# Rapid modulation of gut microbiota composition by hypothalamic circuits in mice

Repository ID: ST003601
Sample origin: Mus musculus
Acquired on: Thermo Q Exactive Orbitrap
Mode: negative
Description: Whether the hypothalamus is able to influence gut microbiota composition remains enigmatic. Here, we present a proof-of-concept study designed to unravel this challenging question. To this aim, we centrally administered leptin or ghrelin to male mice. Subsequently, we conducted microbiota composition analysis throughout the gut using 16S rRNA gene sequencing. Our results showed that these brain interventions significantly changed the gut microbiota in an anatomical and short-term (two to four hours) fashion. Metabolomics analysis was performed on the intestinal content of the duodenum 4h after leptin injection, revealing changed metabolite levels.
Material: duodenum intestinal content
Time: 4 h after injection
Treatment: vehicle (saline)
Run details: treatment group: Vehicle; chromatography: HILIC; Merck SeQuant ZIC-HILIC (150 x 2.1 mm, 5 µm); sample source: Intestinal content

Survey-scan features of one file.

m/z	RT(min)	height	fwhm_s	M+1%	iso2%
162.983	23.29	3.4e4	58	-	-
210.932	23.29	3.3e4	35	-	-
173.094	23.29	3.3e4	32	-	-
152.031	23.29	3.0e4	19	-	-
68.996	23.35	3.1e5	23	-	-
92.035	23.35	9.3e4	444	-	-
146.973	23.35	7.0e4	90	-	-
117.057	23.35	6.8e4	61	-	-
292.987	23.35	4.2e4	74	-	-
130.993	23.35	3.9e4	48	-	-
301.238	23.35	3.6e4	32	-	-
179.904	23.35	3.6e4	112	-	-
90.973	23.35	3.6e4	42	-	-
221.903	23.35	3.4e4	26	-	-
185.057	23.35	2.8e4	32	-	-
91.027	23.40	3.5e5	23	-	-
88.005	23.40	5.7e4	296	-	-
175.970	23.40	2.6e4	26	-	-
103.005	23.45	5.5e4	19	-	-
187.943	23.45	3.5e4	39	-	-
90.981	23.51	4.1e5	32	-	-
144.925	23.51	3.9e4	45	-	-
187.935	23.51	3.7e4	119	-	-
451.270	23.51	3.0e4	26	-	-
82.947	23.56	5.1e4	80	-	-
450.286	23.56	4.7e4	167	-	-
265.851	23.56	3.6e4	51	-	-
142.997	23.56	3.4e4	32	-	-
120.014	23.56	3.0e4	23	-	-
148.981	23.62	5.1e4	376	-	-
116.908	23.62	3.8e4	55	-	-
182.901	23.62	3.5e4	26	-	-
264.934	23.62	3.0e4	39	-	-
197.853	23.62	2.9e4	29	-	-
125.874	23.67	3.6e4	26	-	-
146.083	23.67	3.5e4	61	-	-
147.971	23.67	2.6e4	35	-	-
136.053	23.72	2.5e4	32	-	-
91.028	23.83	4.2e5	55	-	-
192.930	23.83	3.5e5	68	-	-
220.873	23.83	7.0e4	71	-	-
128.879	23.83	4.5e4	164	-	-
190.950	23.83	4.1e4	71	-	-
262.911	23.83	3.7e4	32	-	-
209.920	23.88	1.1e5	84	-	-
211.914	23.88	9.7e4	283	-	-
93.010	23.88	5.1e4	16	-	-
201.125	23.88	4.8e4	125	-	-
277.906	23.88	4.7e4	42	-	-
118.905	23.88	4.0e4	67	-	-
148.940	23.88	3.7e4	32	-	-
171.987	23.88	2.9e4	16	-	-
349.239	23.88	2.7e4	29	-	-
245.895	23.94	5.8e5	218	5	17
194.925	23.94	1.4e5	39	-	-
226.910	23.94	1.3e5	71	-	-
146.925	23.94	1.1e5	84	-	-
260.916	23.94	1.1e5	39	-	-
148.920	23.94	7.0e4	29	-	-
270.935	23.94	6.0e4	22	-	-
228.905	23.94	5.4e4	84	-	-
142.983	23.94	4.0e4	39	-	-
134.051	23.94	3.1e4	29	-	-
218.983	23.94	2.8e4	22	-	-
327.095	23.94	2.7e4	22	-	-
143.072	23.99	5.8e4	67	-	-
61.990	23.99	4.5e4	32	-	-
182.897	23.99	2.9e4	22	-	-
91.015	24.04	1.1e5	29	-	-
236.005	24.04	4.7e4	77	-	-
258.937	24.04	3.4e4	35	-	-
265.877	24.04	2.6e4	58	-	-
68.996	24.10	3.1e5	19	-	-
236.955	24.10	3.5e4	48	-	-
244.896	24.10	3.1e4	51	-	-
91.000	24.15	7.4e5	26	-	-
156.068	24.15	4.3e4	209	-	-
84.991	24.15	4.1e4	51	-	-
228.999	24.20	1.5e5	51	-	-
235.926	24.20	5.4e4	174	-	-
136.896	24.20	4.7e4	55	-	-
245.903	24.20	3.8e4	48	-	-
91.028	24.26	3.7e5	22	-	-
164.928	24.26	3.7e4	39	-	-
90.911	24.31	3.9e4	64	-	-
138.861	24.31	3.0e4	45	-	-
90.982	24.37	3.6e5	19	-	-
182.997	24.37	1.1e5	32	-	-
159.067	24.37	4.8e4	160	-	-
317.830	24.37	4.6e4	177	-	-
162.983	24.37	4.1e4	48	-	-
349.238	24.37	3.9e4	35	-	-
185.058	24.37	3.6e4	26	-	-
210.932	24.37	2.6e4	51	-	-
68.996	24.42	3.6e5	23	-	-
209.950	24.42	1.8e5	131	-	-
152.031	24.42	4.9e4	19	-	-
437.291	24.42	3.2e4	35	-	-
131.073	24.47	9.6e4	273	-	-
90.980	24.47	9.5e4	13	-	-
94.973	24.47	6.7e4	566	-	-
126.021	24.47	5.4e4	96	-	-
214.954	24.47	4.1e4	80	-	-
172.987	24.47	4.0e4	23	-	-
347.861	24.47	3.4e4	32	-	-
311.223	24.47	3.3e4	35	-	-
92.011	24.53	8.4e4	48	-	-
146.973	24.53	7.4e4	51	-	-
453.305	24.53	7.2e4	87	-	-
214.892	24.53	5.9e4	39	-	-
424.279	24.53	4.2e4	80	-	-
134.051	24.53	3.7e4	35	-	-
221.843	24.53	3.4e4	48	-	-
282.941	24.53	3.1e4	23	-	-
232.932	24.53	2.6e4	29	-	-
90.981	24.58	3.4e5	23	-	-
143.036	24.58	4.0e4	29	-	-
297.244	24.58	3.1e4	26	-	-
292.987	24.58	2.6e4	23	-	-
91.027	24.63	3.6e5	26	-	-
127.016	24.63	1.9e5	479	-	-
368.281	24.63	6.0e4	99	-	-
162.057	24.63	4.8e4	83	-	-
159.987	24.63	4.4e4	100	-	-
139.005	24.63	3.1e4	29	-	-
224.042	24.63	2.9e4	23	-	-
182.981	24.69	9.9e4	100	-	-
135.052	24.69	5.0e4	61	-	-
313.098	24.69	4.8e4	286	-	-
84.991	24.69	4.5e4	58	-	-
172.099	24.69	4.3e4	170	-	-
173.083	24.69	3.6e4	32	-	-
184.903	24.69	3.4e4	42	-	-
255.010	24.69	3.1e4	26	-	-
199.073	24.69	2.8e4	39	-	-
326.904	24.74	6.1e4	58	-	-
75.009	24.79	3.9e5	13	-	-
241.990	24.79	3.9e4	42	-	-
118.006	24.79	3.6e4	42	-	-
211.947	24.79	2.8e4	55	-	-
169.063	24.79	2.7e4	32	-	-
182.998	24.85	1.3e5	58	-	-
297.113	24.85	4.8e4	48	-	-
392.281	24.85	4.2e4	26	-	-
185.094	24.90	4.1e4	109	-	-
266.925	24.90	3.2e4	22	-	-
346.057	24.90	2.9e4	38	-	-
187.853	24.96	1.0e5	61	-	-
125.026	24.96	3.5e4	42	-	-
201.803	24.96	3.1e4	32	-	-
259.933	24.96	2.6e4	16	-	-
185.866	25.01	9.0e5	267	-	-
124.892	25.01	1.1e5	167	-	-
142.997	25.01	4.2e4	131	-	-
188.859	25.01	3.8e4	45	-	-
182.923	25.01	3.4e4	51	-	-
145.088	25.01	3.1e4	48	-	-
131.047	25.01	3.0e4	35	-	-
91.022	25.06	6.5e4	125	-	-
144.047	25.06	5.2e4	132	-	-
98.026	25.06	4.8e4	144	-	-
127.941	25.06	4.5e4	29	-	-
113.056	25.06	4.3e4	144	-	-
192.034	25.06	4.3e4	74	-	-
146.083	25.06	3.8e4	29	-	-
366.985	25.06	2.7e4	29	-	-
188.896	25.12	1.4e5	154	-	-
182.998	25.12	1.3e5	48	-	-
187.870	25.12	1.0e5	103	-	-
188.950	25.12	8.7e4	125	-	-
275.906	25.12	7.8e4	148	-	-
107.995	25.12	5.1e4	48	-	-
143.072	25.17	3.7e4	45	-	-
328.236	25.17	3.4e4	67	-	-
118.932	25.17	3.3e4	19	-	-
160.063	25.17	3.0e4	58	-	-
138.032	25.17	3.0e4	35	-	-
68.996	25.22	4.6e5	64	-	-
170.885	25.22	8.9e4	167	-	-
145.863	25.22	5.9e4	61	-	-
130.993	25.22	5.0e4	74	-	-
187.871	25.27	1.1e5	109	-	-
127.871	25.27	3.7e4	16	-	-
197.890	25.33	1.8e5	222	-	-
90.990	25.33	4.8e4	29	-	-
192.067	25.33	4.0e4	42	-	-
91.097	25.33	3.7e4	26	-	-
311.223	25.33	2.5e4	19	-	-
215.881	25.38	1.7e5	186	-	-
195.907	25.38	6.4e4	35	-	-
213.911	25.38	6.1e4	180	-	-
136.029	25.38	3.9e4	77	-	-
199.850	25.38	3.9e4	61	-	-
226.065	25.38	3.1e4	29	-	-
212.885	25.44	4.0e5	189	-	-
239.904	25.44	7.4e4	131	-	-
114.021	25.44	4.8e4	19	-	-
141.032	25.44	3.8e4	74	-	-
301.238	25.44	3.6e4	42	-	-
90.981	25.49	3.4e5	35	-	-
